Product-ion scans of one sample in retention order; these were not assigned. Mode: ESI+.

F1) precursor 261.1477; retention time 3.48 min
84.0800 [6.03]
98.9773 [100.00]
99.9817 [31.92]
116.0660 [7.08]
137.1369 [11.55]
139.0069 [15.50]
139.9959 [7.78]
140.0032 [29.17]
140.0163 [11.67]
140.0372 [7.78]
140.9673 [7.81]
140.9975 [54.66]
141.0441 [35.14]
158.9956 [12.43]
159.0302 [45.31]
160.0046 [31.18]
160.0134 [12.48]
160.0395 [34.75]
201.0140 [27.95]
201.0628 [48.93]
201.0929 [18.65]
244.1414 [15.41]

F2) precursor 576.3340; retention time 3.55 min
119.0857 [25.61]
133.0645 [7.55]
263.1313 [3.14]
307.1158 [3.97]
397.2020 [15.71]
516.1745 [3.55]
531.2740 [100.00]
559.2966 [5.74]
559.3878 [4.57]
559.4609 [3.26]
576.3329 [91.31]

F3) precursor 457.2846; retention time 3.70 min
88.1119 [7.67]
155.0324 [3.60]
173.0405 [13.18]
285.1668 [13.75]
289.1027 [8.76]
323.2226 [10.17]
337.2420 [17.19]
345.1606 [19.96]
397.2929 [100.00]
401.2252 [72.22]
416.2817 [3.08]
457.2876 [76.66]

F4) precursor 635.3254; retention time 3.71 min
163.1129 [2.17]
215.1428 [0.57]
219.1738 [3.94]
223.0518 [1.20]
241.1942 [1.00]
271.2038 [1.55]
279.1109 [1.69]
297.1293 [0.76]
335.1780 [1.36]
361.0956 [2.04]
411.0719 [1.07]
467.1382 [7.47]
523.2046 [14.78]
579.2640 [18.93]
594.1447 [0.76]
635.3269 [100.00]

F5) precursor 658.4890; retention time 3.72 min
133.0648 [1.80]
177.0906 [24.17]
459.2672 [4.43]
641.4115 [1.02]
658.4905 [100.00]

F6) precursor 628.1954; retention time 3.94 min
119.0858 [4.16]
207.0355 [7.84]
223.0634 [30.91]
238.1539 [7.93]
266.9981 [22.24]
281.0506 [20.59]
297.0814 [7.20]
341.0145 [21.34]
355.0705 [99.07]
371.1024 [100.00]
414.2720 [4.93]
429.0928 [16.92]
445.1188 [33.69]
517.2629 [3.85]
546.3622 [5.09]
583.4038 [4.68]
593.1542 [11.35]
593.1716 [5.01]
611.1675 [13.32]
611.3029 [10.62]
611.3267 [4.19]
628.1923 [97.95]

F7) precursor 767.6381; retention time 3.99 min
117.0913 [3.86]
175.1326 [7.48]
233.1754 [6.22]
291.2159 [3.77]
483.3527 [100.00]
750.6082 [36.62]
767.6360 [66.80]

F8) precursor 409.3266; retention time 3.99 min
57.0728 [3.40]
71.0872 [5.76]
149.0227 [100.00]
150.0260 [47.51]
167.0337 [16.03]
168.0350 [6.84]
279.1595 [7.31]
280.1601 [9.39]
392.2892 [76.90]
409.3273 [89.21]

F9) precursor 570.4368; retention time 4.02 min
133.0643 [4.52]
177.0899 [54.59]
371.2078 [10.44]
489.4716 [1.92]
570.4350 [100.00]

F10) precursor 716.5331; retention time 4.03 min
113.1350 [1.09]
119.0871 [1.55]
133.0625 [2.09]
149.0238 [5.44]
177.0909 [11.73]
279.1596 [3.20]
280.0786 [1.20]
326.3396 [11.48]
391.2873 [16.02]
431.2201 [1.28]
503.2934 [2.45]
530.7852 [0.94]
563.2847 [1.05]
565.3014 [4.95]
565.3221 [0.98]
594.7485 [2.25]
681.4691 [1.34]
681.5059 [1.07]
699.3696 [6.50]
699.3967 [2.89]
699.5345 [1.08]
716.5326 [100.00]

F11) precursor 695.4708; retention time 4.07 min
219.1739 [44.03]
580.5365 [100.00]
678.4506 [18.21]
695.4742 [58.21]

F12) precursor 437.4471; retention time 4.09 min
88.1130 [28.88]
113.1320 [3.52]
149.0226 [72.44]
150.0263 [29.43]
167.0332 [13.77]
168.0365 [6.67]
256.9654 [3.38]
262.1526 [3.12]
279.1586 [6.00]
280.1619 [10.56]
350.3401 [4.88]
391.2847 [11.79]
392.2873 [100.00]
437.4476 [18.84]

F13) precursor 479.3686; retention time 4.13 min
88.1139 [100.00]
89.1168 [22.41]
153.0545 [4.18]
419.3548 [10.06]
461.3637 [6.99]

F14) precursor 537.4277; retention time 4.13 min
59.0638 [17.57]
147.0623 [0.81]
215.1375 [1.95]
281.0528 [0.74]
391.2415 [3.51]
417.2689 [0.91]
417.2883 [2.27]
433.3010 [5.32]
477.2452 [1.45]
479.3688 [1.46]
537.4250 [100.00]

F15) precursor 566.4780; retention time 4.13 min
88.1135 [37.48]
219.1682 [1.36]
369.3477 [8.80]
397.3048 [1.22]
461.3690 [1.31]
479.3662 [4.43]
479.3850 [1.34]
506.3278 [1.38]
507.2397 [1.72]
566.4777 [100.00]

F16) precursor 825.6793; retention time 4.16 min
117.0916 [3.77]
175.1331 [7.61]
233.1756 [6.06]
291.2178 [4.33]
541.3958 [100.00]
808.6518 [33.54]
825.6763 [77.15]

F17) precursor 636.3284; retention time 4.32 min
417.2173 [3.49]
556.4384 [3.04]
589.2844 [12.31]
619.2977 [100.00]

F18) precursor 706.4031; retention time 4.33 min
88.1143 [16.39]
184.0742 [9.97]
309.1964 [1.84]
315.1563 [1.60]
316.1828 [7.86]
316.2786 [2.13]
413.2641 [9.60]
413.2935 [1.83]
451.3292 [1.91]
453.3434 [1.91]
582.7539 [2.89]
588.3483 [2.91]
619.3756 [2.24]
644.2494 [3.04]
644.3687 [3.04]
644.4027 [3.99]
644.4127 [2.28]
646.2015 [2.29]
646.2899 [4.00]
646.3900 [3.05]
689.4659 [11.61]
706.4002 [100.00]

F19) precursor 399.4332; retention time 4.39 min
88.1125 [100.00]
199.0715 [12.48]
299.1603 [18.40]
312.3257 [3.17]
322.3182 [4.19]
338.3451 [3.50]
338.9682 [4.66]
339.3460 [26.56]
381.3123 [5.11]
382.3680 [4.11]
399.4302 [38.09]

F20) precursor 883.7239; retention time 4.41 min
117.0912 [3.28]
175.1317 [7.42]
233.1734 [6.06]
291.2162 [4.28]
349.2565 [3.14]
599.4346 [100.00]
866.6915 [34.38]
883.7163 [94.14]

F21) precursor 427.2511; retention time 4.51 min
88.1129 [8.31]
89.1164 [3.63]
90.0638 [0.91]
162.9711 [1.23]
164.9864 [11.99]
179.0002 [20.94]
194.9957 [0.77]
247.0612 [11.91]
261.0685 [1.00]
261.0808 [2.26]
262.9861 [0.89]
265.0662 [0.90]
323.0303 [0.99]
329.1417 [3.12]
339.3348 [1.52]
344.9883 [1.02]
361.3195 [0.79]
409.3625 [1.95]
410.4067 [1.67]
427.2519 [100.00]

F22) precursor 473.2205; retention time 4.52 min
147.0201 [10.96]
147.1167 [3.52]
165.0304 [3.78]
229.0020 [3.59]
305.0342 [4.86]
361.0965 [10.06]
413.2644 [4.18]
417.1589 [100.00]
473.2211 [47.83]

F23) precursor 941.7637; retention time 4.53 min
175.1327 [5.77]
233.1742 [5.56]
291.2176 [2.93]
349.2581 [2.95]
657.4754 [91.70]
924.7304 [30.71]
941.7592 [100.00]

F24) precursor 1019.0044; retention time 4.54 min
343.3543 [5.40]
344.3506 [98.88]
495.2160 [5.19]
621.3295 [7.27]
628.3079 [5.85]
681.6863 [100.00]
957.3125 [5.41]
958.7563 [3.61]
974.9484 [5.46]
988.0814 [5.50]
1019.0034 [5.58]

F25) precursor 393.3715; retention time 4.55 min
57.0728 [3.37]
71.0875 [4.61]
109.1028 [10.80]
113.1326 [3.61]
149.0240 [100.00]
150.0271 [87.60]
151.0286 [55.47]
167.0348 [10.19]
168.0376 [12.19]
169.0400 [9.40]
263.1573 [3.34]
280.1645 [7.98]
281.1642 [10.17]
393.3731 [16.85]

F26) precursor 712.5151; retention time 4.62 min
88.1132 [36.24]
89.1158 [10.76]
90.1201 [2.42]
509.1837 [7.39]
621.3060 [27.10]
621.3391 [2.45]
622.3009 [3.27]
643.3021 [10.29]
644.2836 [1.50]
644.3063 [1.66]
694.3661 [33.30]
695.4769 [4.14]
712.5163 [100.00]

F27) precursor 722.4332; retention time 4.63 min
102.1288 [40.89]
509.1837 [1.99]
565.2473 [1.47]
621.3103 [23.51]
722.4271 [100.00]

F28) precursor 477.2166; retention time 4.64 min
213.1650 [3.75]
215.1444 [9.48]
223.0520 [14.47]
243.1749 [3.92]
271.2053 [16.41]
279.1153 [25.44]
305.0338 [14.94]
335.1775 [51.03]
361.0970 [35.50]
417.1595 [100.00]
477.2187 [5.47]

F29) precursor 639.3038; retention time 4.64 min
223.0520 [5.12]
271.2065 [3.92]
272.2099 [4.86]
279.1153 [5.62]
280.1188 [4.79]
335.1784 [6.45]
336.1820 [8.04]
453.1235 [6.64]
454.1269 [9.16]
509.1852 [15.71]
510.1887 [26.12]
565.2482 [8.09]
566.2507 [32.71]
621.3113 [6.38]
622.3129 [100.00]

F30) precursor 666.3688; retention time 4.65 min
509.1854 [11.66]
565.2456 [9.34]
621.3101 [100.00]
666.3668 [86.23]

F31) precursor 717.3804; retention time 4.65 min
97.0770 [25.61]
184.0735 [22.13]
337.2737 [3.64]
616.2001 [1.64]
621.3207 [0.82]
621.3436 [1.65]
644.2809 [2.52]
700.4564 [1.75]
717.3823 [100.00]

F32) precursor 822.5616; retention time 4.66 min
184.0736 [10.51]
201.1154 [1.04]
201.1251 [0.78]
201.1631 [1.13]
202.1648 [0.90]
604.3418 [0.97]
621.3058 [2.36]
643.3409 [0.80]
734.2498 [0.85]
762.3276 [5.22]
804.5538 [25.10]
819.9716 [0.90]
822.5554 [100.00]

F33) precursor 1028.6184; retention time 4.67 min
509.1839 [4.00]
565.2471 [7.50]
621.3106 [100.00]
638.3387 [43.80]
1028.6130 [16.08]

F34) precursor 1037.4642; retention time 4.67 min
399.2527 [4.75]
417.1595 [21.78]
509.1920 [11.87]
565.2462 [9.69]
621.3100 [100.00]
622.3228 [6.26]
1037.4652 [67.87]

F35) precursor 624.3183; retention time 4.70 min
223.0526 [2.26]
224.0549 [2.18]
225.0586 [1.57]
272.2100 [1.64]
273.2132 [1.22]
279.1138 [1.36]
280.1185 [2.03]
281.1228 [1.83]
335.1772 [0.91]
336.1812 [1.90]
337.1836 [2.13]
338.1855 [1.27]
435.1591 [1.01]
454.1258 [1.42]
455.1275 [3.94]
456.1314 [3.80]
510.1889 [2.56]
511.1909 [12.92]
512.1943 [19.15]
567.2548 [4.87]
568.2567 [15.95]
624.3192 [100.00]

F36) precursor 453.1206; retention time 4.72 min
128.0626 [1.45]
129.0092 [0.93]
141.0713 [1.32]
143.0831 [1.46]
147.0219 [1.45]
159.0790 [2.02]
175.0165 [1.94]
179.0237 [0.94]
187.0281 [0.80]
195.0630 [1.14]
205.0385 [1.87]
211.0537 [0.68]
223.0513 [22.14]
241.0633 [2.73]
241.0719 [0.81]
279.1135 [1.56]
359.0782 [1.10]
397.0599 [15.78]
397.0972 [0.70]
453.1225 [100.00]

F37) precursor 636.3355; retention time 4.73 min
113.0605 [9.86]
335.1754 [22.64]
337.1693 [5.68]
509.1860 [34.86]
539.4216 [7.18]
565.1931 [7.35]
565.2434 [7.35]
619.2899 [100.00]
621.3109 [92.43]
621.3438 [23.12]
622.3265 [46.27]
636.3367 [30.06]

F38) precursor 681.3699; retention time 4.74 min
223.0522 [5.46]
271.2064 [7.15]
279.1154 [7.93]
335.1777 [12.67]
453.1232 [12.44]
509.1855 [40.82]
565.2478 [42.77]
621.3090 [100.00]
681.3733 [12.94]

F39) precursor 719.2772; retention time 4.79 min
58.0678 [0.68]
99.0922 [2.78]
184.0732 [20.12]
329.1574 [0.87]
367.1043 [1.34]
447.3383 [0.84]
465.3452 [12.16]
659.2614 [2.13]
701.5583 [3.52]
719.2767 [100.00]

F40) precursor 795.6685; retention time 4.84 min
117.0912 [3.80]
175.1331 [8.01]
233.1749 [5.19]
291.2156 [3.99]
483.3531 [100.00]
778.6402 [37.04]
795.6667 [72.85]

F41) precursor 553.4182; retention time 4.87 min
59.0624 [21.52]
59.0845 [1.93]
88.1147 [2.95]
89.1152 [3.51]
100.1133 [1.14]
163.1200 [1.46]
184.0816 [1.24]
419.1656 [1.40]
433.0936 [1.90]
482.4407 [2.01]
493.0685 [1.52]
493.1876 [1.52]
493.2554 [9.27]
493.3083 [2.03]
493.3613 [1.90]
495.2726 [1.02]
500.4700 [1.92]
509.2918 [2.06]
518.4672 [3.90]
522.2269 [1.57]
536.4796 [4.10]
553.4189 [100.00]

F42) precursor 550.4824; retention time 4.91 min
88.1122 [40.43]
318.1095 [3.78]
378.1506 [1.74]
490.2560 [10.10]
550.4810 [100.00]

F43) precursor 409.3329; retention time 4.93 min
57.0735 [3.88]
71.0883 [4.69]
149.0231 [100.00]
150.0271 [45.36]
151.0759 [5.01]
163.0755 [5.18]
165.0917 [6.09]
167.0349 [14.28]
168.0342 [8.39]
177.0900 [7.93]
181.0815 [3.16]
191.1115 [3.12]
251.1677 [4.17]
265.1820 [3.23]
279.1563 [3.18]
279.1959 [3.28]
280.1618 [12.54]
293.2043 [3.23]
307.2298 [3.96]
321.2484 [4.91]
392.2876 [92.63]
409.3314 [49.00]

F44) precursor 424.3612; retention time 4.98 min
89.0610 [9.67]
102.1296 [2.61]
133.0832 [11.91]
133.0940 [2.68]
177.1112 [12.51]
195.1264 [2.88]
239.1480 [77.73]
337.2252 [4.74]
389.3853 [4.07]
407.3362 [32.89]
407.3878 [10.19]
424.3600 [100.00]

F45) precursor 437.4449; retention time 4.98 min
71.0869 [4.61]
88.1125 [57.12]
113.1311 [4.71]
149.0230 [57.17]
150.0259 [24.21]
167.0346 [11.97]
168.0351 [3.73]
256.9615 [6.38]
262.1520 [5.02]
279.1550 [6.66]
280.1585 [3.28]
350.3483 [13.90]
377.2986 [12.04]
377.3148 [4.30]
392.2881 [100.00]
400.9842 [3.55]
420.3211 [18.60]
437.4464 [33.32]

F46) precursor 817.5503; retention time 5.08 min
163.1110 [5.03]
179.1058 [4.35]
219.1739 [18.71]
364.1861 [4.38]
470.2279 [9.06]
526.2891 [8.12]
576.2709 [8.40]
582.3581 [2.37]
632.3333 [18.18]
688.3943 [54.49]
744.4576 [21.07]
800.5180 [13.17]
817.5468 [100.00]

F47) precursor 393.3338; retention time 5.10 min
57.0722 [1.93]
71.0878 [2.26]
113.1333 [2.06]
149.0230 [53.03]
150.0266 [48.22]
151.0286 [29.20]
167.0342 [6.88]
168.0380 [6.24]
169.0390 [4.43]
280.1614 [3.72]
281.1668 [6.35]
393.3337 [100.00]

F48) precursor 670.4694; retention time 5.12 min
119.0858 [12.35]
239.2359 [8.01]
367.2863 [3.68]
385.2924 [21.50]
501.3574 [11.60]
519.3682 [37.16]
635.5217 [5.76]
653.4496 [100.00]

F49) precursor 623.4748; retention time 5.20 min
88.1126 [28.01]
102.1324 [12.23]
391.2264 [7.98]
435.1601 [6.31]
501.7018 [4.52]
510.2054 [2.28]
511.1878 [6.84]
511.2101 [6.84]
528.2148 [2.32]
545.2720 [4.71]
563.2382 [9.57]
563.2969 [7.18]
563.3139 [7.18]
567.2314 [9.61]
567.2610 [12.01]
588.3226 [4.89]
606.4286 [9.93]
623.4774 [100.00]

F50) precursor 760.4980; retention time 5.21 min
59.0605 [8.53]
139.1219 [4.07]
140.0717 [3.06]
184.0729 [100.00]
185.0769 [11.74]
370.3132 [3.32]
429.3748 [8.94]
542.3591 [8.04]
575.4937 [8.28]
575.5336 [6.21]
577.4897 [8.29]
700.5208 [4.57]
701.5035 [4.57]
702.5670 [95.56]
723.5556 [3.48]
742.5331 [7.05]
758.1427 [9.50]

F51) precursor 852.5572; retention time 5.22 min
124.9985 [0.68]
184.0731 [11.71]
575.5023 [12.78]
834.6006 [1.65]
835.5281 [1.86]
852.5535 [100.00]

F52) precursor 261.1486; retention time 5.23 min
82.9981 [4.55]
98.9752 [100.00]
99.9812 [44.18]
139.9976 [29.53]
140.9938 [11.85]
141.0072 [29.63]
141.0399 [47.41]
158.9881 [6.29]
159.0291 [18.88]
201.0607 [84.91]
244.1258 [15.59]

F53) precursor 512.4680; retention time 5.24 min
85.0296 [2.94]
89.0607 [3.32]
133.0843 [4.99]
177.1094 [3.35]
221.1382 [1.32]
283.1758 [2.15]
327.2001 [21.59]
430.2221 [0.78]
453.3960 [1.96]
463.3786 [1.21]
495.3810 [3.33]
512.4631 [100.00]

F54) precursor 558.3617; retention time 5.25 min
88.1146 [2.84]
133.0885 [3.49]
175.1357 [6.00]
177.1081 [6.04]
190.0155 [3.12]
369.3540 [5.81]
372.2201 [17.50]
432.9564 [25.16]
438.3164 [6.33]
462.9809 [9.76]
475.0276 [9.88]
498.2935 [3.38]
523.4476 [6.91]
540.4955 [7.03]
541.4739 [31.66]
558.3689 [100.00]

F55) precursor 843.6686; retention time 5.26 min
184.0691 [25.86]
447.2669 [10.14]
453.1707 [4.80]
453.3269 [4.80]
503.2903 [34.26]
559.3813 [86.49]
566.4959 [8.06]
723.5261 [9.86]
723.5527 [10.63]
724.5363 [11.39]
739.5045 [74.31]
756.5620 [4.66]
783.5385 [24.14]
783.5553 [6.32]
783.5864 [4.74]
784.4500 [11.07]
812.5007 [4.82]
822.5074 [7.28]
825.5845 [17.02]
826.6392 [59.69]
826.6712 [8.11]
843.6618 [100.00]

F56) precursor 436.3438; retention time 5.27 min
71.0869 [2.59]
88.1122 [2.76]
149.0228 [59.42]
167.0338 [9.94]
261.1456 [5.27]
279.1587 [11.31]
391.2838 [62.35]
419.1632 [3.27]
419.3234 [2.25]
436.3388 [100.00]

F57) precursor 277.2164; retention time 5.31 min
98.9739 [20.48]
123.0438 [3.50]
156.9354 [3.51]
157.0154 [32.32]
158.0133 [7.93]
159.0316 [4.42]
179.1062 [18.63]
217.0382 [10.33]
217.0478 [4.65]
217.0927 [4.13]
218.1636 [3.11]
221.1287 [5.21]
233.1860 [3.21]
234.1839 [4.29]
235.1702 [100.00]
277.2151 [58.45]

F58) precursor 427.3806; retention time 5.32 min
69.0728 [3.70]
71.0888 [5.01]
88.0741 [3.48]
88.1127 [100.00]
121.1085 [5.72]
139.1105 [23.08]
149.0961 [12.24]
185.1146 [95.37]
242.1603 [4.62]
297.2429 [9.32]
315.2502 [23.06]

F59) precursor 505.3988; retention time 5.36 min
59.0633 [27.25]
84.0853 [1.57]
115.0935 [6.70]
259.1638 [2.76]
415.2274 [2.62]
424.3394 [2.65]
428.2662 [1.77]
445.3625 [9.18]
470.3843 [2.79]
505.3950 [100.00]

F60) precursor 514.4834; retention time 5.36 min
59.0535 [3.38]
88.1133 [74.15]
100.1092 [7.15]
229.1693 [2.50]
267.2548 [2.70]
296.2993 [2.84]
328.2009 [3.99]
329.2011 [2.99]
366.7738 [7.38]
413.2644 [17.89]
415.2001 [5.60]
415.2260 [4.48]
454.3981 [11.14]
497.3586 [3.68]
514.4824 [100.00]

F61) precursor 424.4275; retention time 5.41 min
59.0638 [39.79]
88.1143 [9.30]
89.0617 [13.78]
98.0938 [4.21]
133.0844 [13.85]
177.1134 [5.27]
195.1247 [3.95]
212.1097 [3.30]
239.1483 [100.00]
250.2547 [3.13]
355.2529 [18.52]
364.2570 [36.80]
389.2571 [4.47]
407.2261 [5.71]
407.3387 [58.01]
424.4297 [34.08]

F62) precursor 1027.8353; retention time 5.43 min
175.1326 [3.05]
233.1734 [4.81]
291.2173 [2.40]
465.3469 [2.15]
715.5197 [70.41]
804.5542 [2.76]
1010.8031 [21.73]
1027.8369 [100.00]

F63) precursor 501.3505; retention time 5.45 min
59.0576 [1.46]
101.0626 [1.53]
111.0941 [3.61]
156.1349 [4.51]
157.1409 [1.43]
216.1599 [2.24]
235.0516 [2.33]
325.2919 [0.69]
325.3089 [4.11]
326.3179 [15.20]
326.3505 [1.37]
402.3031 [3.70]
402.3177 [5.72]
413.2610 [0.77]
413.2776 [2.32]
417.1551 [1.55]
441.3078 [3.94]
441.3292 [3.59]
441.4054 [2.80]
441.4188 [6.39]
499.8216 [1.70]
501.3559 [100.00]

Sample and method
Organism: Rattus norvegicus
Sample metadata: sex: Male; material: plasma; treatment: untrained control; strain: low capacity runner (LCR); time: 14 week of age; method: RP LC-QTOF
Data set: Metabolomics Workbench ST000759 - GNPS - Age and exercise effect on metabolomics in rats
